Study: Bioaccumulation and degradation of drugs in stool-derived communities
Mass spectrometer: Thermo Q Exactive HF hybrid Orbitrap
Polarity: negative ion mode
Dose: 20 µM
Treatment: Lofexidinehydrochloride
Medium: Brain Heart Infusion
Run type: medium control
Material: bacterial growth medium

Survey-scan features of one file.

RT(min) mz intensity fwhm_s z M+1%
0.44 128.948 9.9e5 2 - -
0.44 139.006 1.8e5 2 - -
0.44 437.291 1.4e5 2 - -
0.45 187.861 8.2e5 3 - -
0.45 130.943 6.9e5 3 - -
0.45 173.926 3.0e5 3 - -
0.45 256.130 2.1e5 4 - -
0.45 277.062 1.8e5 3 - -
0.45 129.936 1.4e5 2 - -
0.46 94.994 1.2e6 4 - -
0.46 242.013 6.6e5 3 - -
0.46 189.858 5.2e5 3 - -
0.46 146.965 3.7e5 3 - -
0.46 255.822 3.7e5 3 - -
0.46 129.019 3.5e5 3 - -
0.46 257.819 3.1e5 3 - -
0.46 225.061 2.9e5 4 - -
0.46 180.899 2.8e5 3 - -
0.46 151.051 2.6e5 4 - -
0.46 248.922 2.2e5 3 - -
0.46 129.975 1.7e5 2 - -
0.46 221.903 1.6e5 3 - -
0.47 162.839 1.6e6 3 - -
0.47 193.090 1.5e6 2 1 10
0.47 116.928 1.2e6 5 - -
0.47 164.836 4.9e5 3 - -
0.47 215.033 4.3e5 4 - -
0.47 167.931 3.4e5 3 - -
0.47 115.003 3.0e5 2 - -
0.47 128.959 2.4e5 4 - -
0.47 204.028 2.3e5 2 - -
0.47 102.956 2.1e5 3 - -
0.47 132.867 2.1e5 7 - -
0.47 240.911 1.9e5 3 - -
0.47 170.870 1.7e5 4 - -
0.47 119.946 1.6e5 2 - -
0.47 136.909 1.6e5 3 - -
0.47 377.086 1.5e5 5 - -
0.47 231.089 1.5e6 4 1 12
0.47 214.087 1.4e6 2 - -
0.47 222.113 6.3e5 2 1 12
0.47 256.192 3.6e5 2 - -
0.47 140.985 2.7e5 4 - -
0.47 217.029 1.7e5 4 - -
0.47 117.928 1.6e5 5 - -
0.47 359.087 1.4e5 2 - -
0.48 208.098 1.2e6 3 - -
0.48 173.081 1.1e6 2 - -
0.48 172.080 1.1e6 2 - -
0.48 184.134 1.0e6 2 - -
0.48 89.024 7.0e5 14 - -
0.48 189.040 6.2e5 4 - -
0.48 255.129 5.3e5 4 - -
0.48 198.059 3.2e5 2 - -
0.48 152.071 2.8e5 2 - -
0.48 274.109 2.1e5 2 - -
0.48 169.098 1.5e5 2 - -
0.49 159.102 1.3e6 3 - -
0.49 313.177 1.2e6 2 1 15
0.49 138.055 1.1e6 2 - -
0.49 228.160 9.6e5 2 - -
0.49 276.124 8.7e5 2 - -
0.49 260.096 6.5e5 2 - -
0.49 194.082 4.1e5 3 1 24
0.49 112.040 3.9e5 3 - -
0.49 170.118 3.7e5 2 - -
0.49 158.064 3.6e5 2 - -
0.49 262.109 3.4e5 3 - -
0.49 285.071 2.4e5 3 - -
0.49 154.050 2.4e5 7 - -
0.49 137.035 1.7e5 10 - -
0.49 352.224 1.5e5 3 - -
0.49 268.080 1.1e6 3 1 13
0.49 226.108 8.8e5 4 1 17
0.49 115.039 5.9e5 3 - -
0.49 182.118 3.9e5 3 - -
0.49 206.064 3.2e5 2 - -
0.49 380.156 3.1e5 2 - -
0.49 300.018 3.0e5 3 - -
0.49 256.098 2.8e5 3 - -
0.49 258.051 2.7e5 3 - -
0.49 325.176 2.1e5 3 - -
0.49 186.040 2.0e5 5 - -
0.49 325.965 1.9e5 3 - -
0.49 169.050 1.8e5 3 - -
0.49 369.167 1.8e5 3 - -
0.49 266.140 1.7e5 2 - -
0.49 327.963 1.6e5 2 - -
0.49 306.036 1.5e5 3 - -
0.49 201.090 1.5e5 3 - -
0.50 214.145 1.2e6 2 - -
0.50 401.193 8.8e5 3 1 18
0.50 341.021 6.0e5 3 - -
0.50 283.076 4.5e5 3 - -
0.50 128.107 4.2e5 3 - -
0.50 157.086 2.8e5 2 - -
0.50 500.262 2.7e5 2 - -
0.50 423.175 2.7e5 3 - -
0.50 168.102 2.6e5 6 - -
0.50 332.135 2.4e5 3 - -
0.50 353.101 1.7e5 2 - -
0.50 295.015 1.7e5 2 - -
0.50 233.043 1.5e5 2 - -
0.50 336.068 1.4e5 2 - -
0.51 239.140 1.3e6 4 1 17
0.51 212.092 6.4e5 4 - -
0.51 145.086 5.4e5 3 - -
0.51 248.093 2.8e5 3 - -
0.51 387.177 2.6e5 3 - -
0.51 242.082 2.4e5 3 - -
0.51 269.060 2.4e5 3 - -
0.51 237.124 2.0e5 5 - -
0.51 125.060 1.5e5 3 - -
0.51 98.024 1.6e6 2 - -
0.51 285.146 8.9e5 6 - -
0.51 401.229 8.8e5 2 1 26
0.51 190.087 8.5e5 5 - -
0.51 262.145 7.7e5 3 - -
0.51 156.012 7.5e5 3 - -
0.51 244.098 4.6e5 5 - -
0.51 153.022 4.3e5 2 - -
0.51 178.050 3.6e5 5 - -
0.51 387.214 3.3e5 3 - -
0.51 314.123 3.2e5 3 - -
0.51 138.027 3.0e5 5 - -
0.51 239.997 2.6e5 2 - -
0.51 143.090 2.5e5 5 - -
0.51 248.129 2.4e5 3 - -
0.51 435.213 2.2e5 2 - -
0.51 156.138 2.2e5 3 - -
0.51 347.161 1.9e5 4 - -
0.51 186.124 1.8e5 6 - -
0.51 179.001 1.6e5 2 - -
0.51 409.160 1.5e5 2 - -
0.51 341.135 1.4e5 3 - -
0.52 172.061 1.3e6 3 - -
0.52 84.950 1.1e6 2 - -
0.52 162.055 9.8e5 7 - -
0.52 197.045 7.6e5 7 - -
0.52 268.117 2.8e5 3 - -
0.52 256.119 2.5e5 4 - -
0.52 267.135 2.2e5 6 - -
0.52 236.106 1.9e5 3 - -
0.52 246.117 1.7e5 3 - -
0.52 201.113 1.6e5 2 - -
0.52 327.005 1.4e5 6 - -
0.52 154.070 1.4e5 3 - -
0.52 210.113 1.4e5 8 - -
0.53 343.049 1.1e6 2 1 17
0.53 157.050 5.2e5 4 - -
0.53 199.058 4.8e5 4 - -
0.53 370.068 4.2e5 2 - -
0.53 194.996 3.7e5 3 - -
0.53 139.003 3.5e5 1 - -
0.53 435.032 3.4e5 3 - -
0.53 127.951 2.3e5 2 - -
0.53 231.160 2.2e5 3 - -
0.53 181.061 1.7e5 5 - -
0.53 421.065 1.6e5 2 - -
0.53 79.956 1.5e5 3 - -
0.53 139.039 1.4e5 5 - -
0.53 179.071 1.3e5 4 - -
0.54 128.948 1.1e6 2 - -
0.54 230.082 5.3e5 7 - -
0.54 391.034 4.9e5 2 1 20
0.54 259.192 4.7e5 2 - -
0.54 253.002 3.9e5 2 - -
0.54 174.059 3.8e5 7 - -
0.54 269.114 3.6e5 7 - -
0.54 143.034 3.3e5 4 - -
0.54 119.975 3.1e5 2 - -
0.54 269.187 2.7e5 3 - -
0.54 213.993 2.4e5 3 - -
0.54 272.114 2.0e5 4 - -
0.54 396.214 2.0e5 4 - -
0.54 388.225 1.9e5 3 - -
0.54 99.925 1.7e5 9 - -
0.54 114.092 1.6e5 5 - -
0.54 232.065 1.5e5 5 - -
0.54 286.149 1.4e5 6 - -
0.54 127.039 1.5e6 3 1 6
0.54 354.240 9.5e5 3 1 19
0.54 225.124 9.2e5 5 1 11
0.54 139.003 8.3e5 2 - -
0.54 152.035 6.1e5 2 - -
0.54 110.024 6.0e5 2 - -
0.54 255.171 5.3e5 6 - -
0.54 235.080 5.2e5 5 - -
0.54 214.072 4.9e5 6 - -
0.54 93.034 4.8e5 4 - -
0.54 283.130 4.3e5 4 - -
0.54 177.040 4.0e5 5 - -
0.54 512.147 3.8e5 2 - -
0.54 299.919 3.5e5 7 - -
0.54 253.119 3.3e5 3 - -
0.54 297.145 3.3e5 3 - -
0.54 230.996 3.1e5 4 - -
0.54 232.101 2.6e5 4 - -
0.54 242.103 2.5e5 3 - -
0.54 254.103 2.2e5 11 - -
